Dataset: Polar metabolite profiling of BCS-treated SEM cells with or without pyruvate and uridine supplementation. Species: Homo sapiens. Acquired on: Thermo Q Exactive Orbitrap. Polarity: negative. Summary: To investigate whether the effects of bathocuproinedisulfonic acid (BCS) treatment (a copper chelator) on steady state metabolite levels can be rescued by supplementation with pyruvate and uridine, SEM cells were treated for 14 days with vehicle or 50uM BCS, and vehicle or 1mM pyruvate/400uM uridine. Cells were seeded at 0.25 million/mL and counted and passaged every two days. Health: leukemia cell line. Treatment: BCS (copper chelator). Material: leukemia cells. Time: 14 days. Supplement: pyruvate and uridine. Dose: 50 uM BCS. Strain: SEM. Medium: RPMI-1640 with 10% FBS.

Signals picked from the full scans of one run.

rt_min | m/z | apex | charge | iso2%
2.16 | 182.010 | 8.7e4 | - | -
2.16 | 213.077 | 7.3e4 | - | -
2.16 | 151.010 | 7.3e4 | - | -
2.16 | 254.052 | 5.7e4 | - | -
2.18 | 307.112 | 1.1e5 | 1 | -
2.19 | 393.981 | 7.5e5 | 1 | 7
2.19 | 197.996 | 6.0e5 | - | -
2.19 | 346.051 | 5.8e5 | 1 | -
2.19 | 302.061 | 3.3e5 | 1 | -
2.19 | 224.039 | 2.7e5 | - | -
2.19 | 185.118 | 2.6e5 | - | -
2.19 | 136.040 | 2.0e5 | - | -
2.19 | 285.219 | 1.7e5 | 1 | -
2.19 | 517.989 | 1.3e5 | 1 | 31
2.19 | 438.991 | 1.3e5 | 1 | -
2.19 | 289.932 | 1.2e5 | - | -
2.19 | 154.006 | 1.1e5 | - | -
2.19 | 213.023 | 1.1e5 | - | -
2.19 | 465.018 | 1.1e5 | 1 | -
2.19 | 349.992 | 1.0e5 | - | -
2.19 | 197.118 | 6.2e4 | - | -
2.19 | 489.025 | 5.7e4 | - | -
2.19 | 187.007 | 5.5e4 | - | -
2.19 | 523.990 | 5.5e4 | - | -
2.21 | 321.001 | 1.0e5 | - | -
2.21 | 261.946 | 6.2e4 | - | -
2.21 | 233.039 | 6.2e4 | - | -
2.21 | 197.987 | 1.1e6 | 1 | 16
2.21 | 182.038 | 5.4e5 | - | -
2.21 | 448.307 | 4.6e5 | 1 | 5
2.21 | 184.018 | 1.7e5 | - | -
2.21 | 184.035 | 1.4e5 | - | -
2.21 | 243.174 | 1.2e5 | - | -
2.21 | 103.040 | 8.8e4 | - | -
2.21 | 241.192 | 7.9e4 | - | -
2.21 | 183.005 | 6.5e4 | - | -
2.21 | 260.493 | 6.4e4 | - | -
2.21 | 123.902 | 5.9e4 | - | -
2.24 | 295.898 | 4.7e5 | 1 | 41
2.24 | 366.063 | 2.9e5 | 1 | -
